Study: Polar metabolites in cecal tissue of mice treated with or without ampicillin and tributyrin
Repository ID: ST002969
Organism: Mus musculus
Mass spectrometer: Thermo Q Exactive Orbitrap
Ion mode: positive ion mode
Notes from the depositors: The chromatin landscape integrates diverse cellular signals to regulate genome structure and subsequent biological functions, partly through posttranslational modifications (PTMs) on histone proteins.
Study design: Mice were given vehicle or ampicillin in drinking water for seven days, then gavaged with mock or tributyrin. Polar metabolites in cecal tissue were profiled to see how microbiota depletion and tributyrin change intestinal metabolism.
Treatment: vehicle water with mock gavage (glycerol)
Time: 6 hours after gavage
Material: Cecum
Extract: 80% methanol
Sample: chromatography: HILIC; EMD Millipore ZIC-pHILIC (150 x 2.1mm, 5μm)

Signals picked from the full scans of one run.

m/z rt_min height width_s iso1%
224.092 10.47 1.2e5 17 -
227.049 10.47 6.7e4 13 -
153.058 10.47 5.7e4 21 -
216.159 10.47 5.4e4 59 -
103.123 10.47 5.0e4 11 -
126.066 10.47 4.5e4 12 -
90.055 10.51 7.0e5 19 -
204.087 10.51 6.7e5 56 -
350.103 10.51 3.6e5 12 16
304.116 10.51 3.5e5 15 -
239.008 10.51 3.2e5 17 -
166.107 10.51 2.9e5 19 -
186.076 10.51 1.9e5 56 -
130.123 10.51 1.8e5 19 -
356.117 10.51 1.4e5 13 -
140.011 10.51 1.1e5 17 -
147.076 10.51 1.1e5 21 -
434.122 10.51 9.5e4 17 -
348.170 10.51 8.1e4 13 -
60.057 10.51 8.0e4 15 -
151.055 10.51 7.6e4 17 -
423.079 10.51 7.6e4 12 -
246.110 10.51 7.4e4 13 -
152.071 10.51 6.8e4 40 -
87.026 10.51 6.5e4 17 -
124.059 10.51 5.9e4 48 -
182.165 10.51 5.7e4 25 -
140.044 10.51 5.6e4 15 -
231.134 10.51 5.4e4 31 -
114.128 10.51 5.2e4 13 -
401.098 10.51 4.9e4 8 -
187.133 10.51 4.5e4 39 -
231.170 10.51 4.4e4 15 -
445.062 10.51 1.6e5 15 11
461.036 10.51 1.1e5 15 11
451.231 10.51 8.3e4 13 20
656.150 10.51 7.5e4 15 20
645.109 10.51 5.9e4 12 18
467.044 10.51 4.7e4 17 -
158.068 10.54 5.2e5 13 -
155.069 10.54 5.0e5 17 -
72.979 10.54 3.0e5 15 -
189.074 10.54 2.5e5 15 -
151.058 10.54 2.0e5 13 -
61.011 10.54 1.6e5 17 -
245.150 10.54 1.5e5 29 -
122.081 10.54 1.5e5 77 -
405.142 10.54 1.4e5 12 -
356.146 10.54 1.3e5 12 -
417.245 10.54 1.2e5 12 -
245.016 10.54 1.1e5 21 -
260.990 10.54 1.1e5 23 -
107.065 10.54 1.1e5 15 -
157.072 10.54 1.0e5 17 -
168.042 10.54 9.0e4 17 -
153.054 10.54 8.6e4 17 -
215.094 10.54 7.7e4 40 -
102.066 10.54 6.4e4 65 -
388.190 10.54 5.8e4 10 -
361.146 10.54 5.5e4 13 -
115.050 10.54 5.1e4 23 -
111.059 10.54 4.9e4 12 -
301.108 10.54 4.6e4 10 -
215.139 10.54 4.5e4 36 -
472.079 10.54 6.5e4 23 16
483.018 10.54 4.9e4 17 13
56.050 10.57 3.4e5 17 -
230.186 10.57 1.4e5 13 -
255.120 10.57 1.2e5 15 -
105.068 10.57 9.7e4 25 -
97.076 10.57 7.0e4 23 -
63.017 10.57 5.9e4 13 -
155.075 10.57 5.8e4 17 -
253.122 10.57 5.0e4 27 -
456.105 10.58 9.1e4 23 -
214.091 10.60 7.6e5 100 -
166.072 10.60 7.3e5 17 8
90.055 10.60 6.8e5 8 -
174.039 10.60 6.7e5 17 7
172.133 10.60 4.0e5 107 -
102.055 10.60 3.6e5 21 -
213.123 10.60 3.3e5 58 -
283.123 10.60 2.2e5 15 -
118.122 10.60 1.3e5 79 -
213.094 10.60 9.2e4 96 -
178.123 10.60 7.6e4 13 -
151.042 10.60 7.1e4 19 -
261.121 10.60 6.3e4 33 -
262.176 10.60 6.1e4 12 -
416.185 10.60 5.7e4 10 -
141.139 10.60 5.5e4 29 -
236.113 10.60 5.2e4 33 -
204.028 10.60 4.8e4 12 -
194.118 10.63 4.6e5 44 14
244.079 10.63 2.3e5 23 -
204.098 10.63 1.7e5 17 -
243.053 10.63 1.3e5 15 -
140.082 10.63 1.0e5 100 -
120.102 10.63 7.4e4 23 -
262.069 10.63 6.5e4 17 -
230.102 10.63 6.1e4 19 -
139.050 10.63 5.3e4 23 -
103.050 10.63 5.2e4 14 -
244.111 10.63 4.5e4 12 -
104.107 10.67 4.2e5 8 -
224.113 10.67 3.7e5 17 -
260.053 10.67 1.8e5 35 -
176.128 10.67 1.3e5 23 -
170.118 10.67 1.2e5 94 -
246.095 10.67 1.0e5 15 -
188.054 10.67 8.4e4 15 -
196.097 10.67 7.4e4 21 -
187.108 10.67 7.2e4 39 -
178.144 10.67 7.0e4 10 -
212.187 10.67 4.6e4 17 -
148.060 10.70 1.2e5 29 -
138.103 10.70 8.3e4 19 -
257.074 10.70 5.9e4 12 -
277.095 10.70 5.4e4 37 -
631.124 10.70 6.4e4 12 27
198.124 10.73 3.4e5 19 10
174.076 10.73 2.2e5 25 -
315.158 10.73 1.9e5 65 -
313.139 10.73 1.1e5 27 -
144.150 10.73 1.1e5 27 -
273.048 10.73 8.5e4 15 -
132.138 10.73 8.2e4 8 -
219.097 10.73 7.8e4 17 -
190.996 10.73 7.1e4 15 -
216.207 10.73 5.5e4 19 -
157.134 10.73 5.4e4 15 -
106.050 10.73 5.2e4 15 -
160.133 10.73 4.9e4 29 -
153.102 10.73 4.6e4 21 -
128.070 10.76 1.3e5 100 -
175.023 10.76 1.0e5 17 -
153.041 10.76 9.9e4 17 -
236.073 10.76 9.5e4 31 -
232.040 10.76 8.5e4 25 -
216.067 10.76 7.4e4 25 -
197.005 10.76 7.0e4 14 -
87.063 10.76 6.9e4 94 -
144.113 10.76 6.1e4 16 -
138.091 10.76 6.0e4 19 -
212.978 10.76 5.8e4 14 -
168.150 10.76 5.3e4 21 -
99.092 10.76 5.3e4 21 -
105.067 10.76 5.3e4 14 -
353.074 10.76 5.3e4 14 -
137.065 10.76 4.9e4 29 -
122.071 10.76 4.8e4 12 -
494.211 10.77 7.7e4 14 24
84.081 10.79 5.9e5 17 6
434.189 10.79 4.5e5 17 20
341.174 10.79 1.5e5 15 -
155.081 10.79 5.5e4 12 -
168.066 10.83 3.8e5 17 -
242.102 10.83 1.6e5 21 -
235.081 10.83 1.5e5 27 -
143.082 10.83 1.3e5 96 -
215.139 10.83 6.2e4 17 -
175.108 10.83 5.6e4 29 -
172.108 10.83 5.4e4 14 -
169.134 10.83 5.4e4 54 -
160.108 10.86 2.5e5 12 -
215.103 10.86 1.2e5 25 -
78.956 10.86 1.1e5 17 -
209.069 10.86 1.1e5 29 -
64.016 10.86 7.5e4 58 -
89.071 10.86 7.4e4 96 -
192.123 10.86 7.3e4 14 -
132.077 10.86 7.1e4 60 -
128.953 10.86 6.0e4 12 -
155.118 10.86 4.8e4 25 -
186.112 10.86 4.7e4 14 -
338.087 10.89 2.3e5 16 23
276.126 10.89 1.5e5 17 -
240.109 10.89 1.2e5 14 -
159.149 10.89 1.2e5 16 -
164.038 10.89 9.6e4 16 -
145.097 10.89 7.3e4 19 -
278.065 10.89 5.3e4 12 -
94.929 10.89 5.1e4 17 -
360.069 10.89 4.9e4 14 -
230.175 10.89 4.8e4 19 -
154.134 10.89 4.6e4 17 -
445.165 10.90 1.9e5 54 -
90.055 10.92 6.5e5 27 4
135.101 10.92 2.0e5 8 -
175.058 10.92 1.2e5 14 -
144.927 10.92 8.1e4 14 -
156.066 10.92 7.1e4 14 -
109.101 10.92 6.7e4 12 -
145.134 10.92 6.2e4 17 -
208.181 10.92 5.9e4 10 -
168.077 10.92 5.2e4 84 -
154.086 10.92 5.0e4 62 -
214.180 10.92 4.6e4 19 -
146.027 10.92 4.4e4 14 -
134.081 10.96 6.0e5 104 -
100.076 10.96 4.3e5 8 -
114.091 10.96 3.1e5 8 -
176.092 10.96 2.7e5 14 -
72.980 10.96 2.7e5 10 -
189.123 10.96 2.3e5 12 -
158.081 10.96 2.0e5 35 -
330.060 10.96 1.8e5 10 -
94.065 10.96 1.7e5 8 -
151.035 10.96 1.3e5 27 -
245.107 10.96 1.0e5 10 -
119.016 10.96 9.3e4 6 -
129.066 10.96 7.8e4 84 -
76.039 10.96 6.0e4 39 -
170.129 10.96 5.1e4 21 -
229.155 10.99 1.6e5 19 -
461.139 11.00 1.5e5 54 17
637.287 11.00 9.7e4 15 37
143.118 11.02 5.7e5 8 -
137.027 11.02 2.9e5 10 -
130.050 11.02 2.6e5 14 -
83.085 11.02 2.3e5 16 -
142.134 11.02 1.7e5 14 -
117.067 11.05 6.5e5 17 -
59.073 11.05 5.5e5 8 -
221.186 11.12 4.2e5 10 -
77.091 11.15 7.3e5 10 -
251.054 11.15 2.5e5 31 -
327.158 11.18 5.9e5 21 -
265.112 11.18 4.7e5 12 -
157.097 11.21 6.6e5 12 -
134.081 11.21 3.9e5 10 -
203.139 11.21 3.2e5 12 -
61.078 11.25 2.7e5 8 -
139.087 11.25 1.2e5 12 -
229.155 11.28 1.7e5 16 -
589.173 11.28 1.7e5 14 24
517.170 11.28 1.3e5 17 19
605.147 11.28 9.5e4 14 27
102.102 11.31 3.9e5 21 -
190.144 11.31 2.4e5 12 -
128.071 11.31 2.3e5 17 -
131.118 11.31 2.3e5 17 -
119.016 11.31 1.5e5 12 -
109.076 11.31 1.5e5 12 -
172.144 11.31 1.5e5 10 -
115.123 11.31 1.3e5 17 -
84.081 11.31 1.1e5 21 -
158.154 11.31 1.1e5 19 -
154.086 11.31 9.9e4 6 -
189.135 11.31 8.4e4 8 -
89.079 11.31 8.4e4 14 -
156.077 11.31 7.7e4 12 -
138.066 11.31 7.3e4 14 -
167.082 11.31 4.7e4 8 -
533.144 11.32 6.3e4 17 21
567.191 11.32 5.3e4 12 18
194.085 11.34 4.4e5 21 -
130.159 11.34 3.4e5 66 13
130.086 11.34 2.8e5 107 -
168.066 11.34 2.3e5 16 -
99.092 11.34 2.1e5 10 -
172.116 11.34 1.9e5 58 -
158.092 11.34 1.9e5 12 -
213.123 11.34 1.8e5 16 -
204.087 11.34 1.4e5 16 -
120.065 11.34 1.3e5 23 -
244.191 11.34 1.2e5 14 -
131.082 11.34 1.1e5 12 -
228.196 11.34 9.4e4 17 -
129.102 11.34 9.0e4 12 -
139.119 11.34 8.9e4 17 -
111.092 11.34 8.9e4 12 -
196.144 11.34 8.6e4 10 -
204.123 11.34 8.6e4 19 -
118.122 11.34 8.4e4 17 -
328.063 11.34 8.0e4 10 -
73.084 11.34 8.0e4 12 -
223.155 11.34 7.3e4 12 -
116.118 11.34 6.9e4 6 -
155.118 11.34 6.8e4 10 -
129.139 11.34 6.6e4 12 -
90.977 11.34 6.1e4 10 -
134.118 11.38 7.8e5 10 -
164.092 11.38 6.1e5 17 -
198.087 11.38 6.0e5 16 -
239.139 11.38 5.5e5 25 -
88.087 11.38 4.4e5 10 -
61.040 11.38 4.0e5 27 -
128.118 11.38 3.9e5 12 -
276.196 11.38 3.7e5 25 -
107.052 11.38 3.6e5 10 -
163.133 11.38 2.4e5 23 -
252.049 11.38 2.3e5 27 -
194.118 11.38 2.2e5 101 -
74.060 11.38 1.8e5 62 -
150.113 11.38 1.6e5 21 -
117.102 11.38 1.5e5 14 -
140.082 11.38 1.5e5 12 -
159.113 11.38 1.2e5 12 -
127.087 11.38 1.2e5 14 -
176.092 11.38 1.0e5 10 -
188.128 11.38 1.0e5 12 -
111.055 11.38 8.6e4 17 -
378.133 11.38 8.5e4 10 -
89.071 11.38 7.7e4 16 -
188.103 11.38 7.5e4 8 -
76.039 11.38 7.2e4 16 -
96.044 11.38 6.9e4 12 -
213.094 11.38 6.4e4 10 -
84.056 11.38 6.0e4 10 -
60.056 11.38 5.9e4 14 -
160.901 11.38 5.8e4 10 -
277.095 11.38 5.7e4 8 -
208.048 11.38 5.6e4 8 -
183.113 11.38 5.6e4 12 -
143.154 11.38 5.5e4 12 -
280.139 11.38 5.3e4 10 -
100.050 11.38 5.2e4 12 -
142.123 11.38 4.9e4 12 -
216.123 11.38 4.7e4 8 -
130.123 11.38 4.5e4 8 -
476.229 11.38 4.4e4 14 21
219.097 11.41 1.4e5 16 -
315.158 11.41 1.4e5 17 -
170.129 11.41 1.2e5 10 -
191.164 11.41 9.8e4 17 -
206.102 11.41 8.3e4 12 -
100.039 11.41 8.1e4 12 -
338.342 11.41 7.9e4 10 -
102.055 11.41 7.8e4 17 -
189.102 11.41 7.3e4 10 -
98.071 11.41 6.6e4 10 -
171.186 11.41 5.3e4 8 -
88.050 11.41 5.3e4 14 -
113.034 11.41 5.0e4 14 -
124.087 11.44 5.5e5 14 7
85.076 11.44 1.9e5 17 -
176.128 11.44 1.6e5 17 -
129.066 11.44 8.8e4 12 -
174.112 11.44 8.2e4 14 -
73.065 11.44 8.2e4 12 -
132.077 11.44 8.1e4 12 -
172.097 11.44 7.6e4 12 -
144.065 11.44 7.6e4 12 -
277.199 11.44 7.2e4 14 -
155.107 11.44 6.8e4 14 -
94.929 11.44 6.6e4 10 -
200.165 11.44 5.9e4 8 -
139.050 11.44 5.8e4 12 -
130.050 11.47 6.6e5 15 -
148.097 11.47 5.6e5 27 -
73.076 11.47 3.2e5 16 -
187.108 11.47 2.4e5 16 -
125.071 11.47 2.3e5 17 -
139.098 11.47 2.1e5 66 -
212.139 11.47 1.9e5 15 -
115.086 11.47 1.4e5 14 -
150.058 11.47 1.1e5 21 -
151.097 11.47 1.1e5 16 -
226.107 11.47 1.0e5 8 -
170.081 11.47 9.3e4 16 -
168.096 11.47 8.1e4 14 -
230.113 11.47 7.4e4 10 -
226.180 11.47 6.6e4 14 -
147.076 11.47 6.0e4 12 -
109.101 11.47 5.5e4 12 -
142.086 11.47 5.5e4 14 -
128.082 11.47 5.2e4 10 -
59.073 11.51 4.1e5 10 -
121.076 11.51 3.8e5 12 -
115.069 11.51 1.2e5 12 -
175.108 11.51 6.7e4 10 -
103.087 11.54 2.7e5 21 -
178.107 11.54 1.7e5 17 -
78.956 11.54 1.4e5 94 -
112.050 11.54 1.4e5 21 -
232.041 11.54 9.9e4 21 -
114.055 11.54 8.4e4 16 -
217.118 11.54 7.7e4 8 -
105.068 11.54 5.6e4 14 -
491.247 11.54 7.6e4 23 25
148.043 11.57 6.0e5 14 -
102.091 11.57 3.3e5 21 -
58.064 11.57 3.3e5 15 -
162.179 11.57 2.4e5 12 -
103.039 11.57 2.3e5 15 -
130.098 11.57 1.7e5 19 -
241.155 11.57 9.2e4 23 -
76.076 11.60 2.6e5 14 -
55.054 11.60 1.4e5 12 -
268.104 11.63 3.5e5 111 -
154.057 11.63 2.3e5 15 -
165.120 11.63 2.2e5 12 -
202.180 11.63 2.2e5 109 -
162.045 11.63 2.1e5 15 -
85.028 11.63 2.0e5 12 -
161.130 11.63 1.9e5 10 -
60.045 11.63 1.8e5 111 -
60.056 11.63 1.5e5 35 -
101.060 11.63 8.9e4 21 -
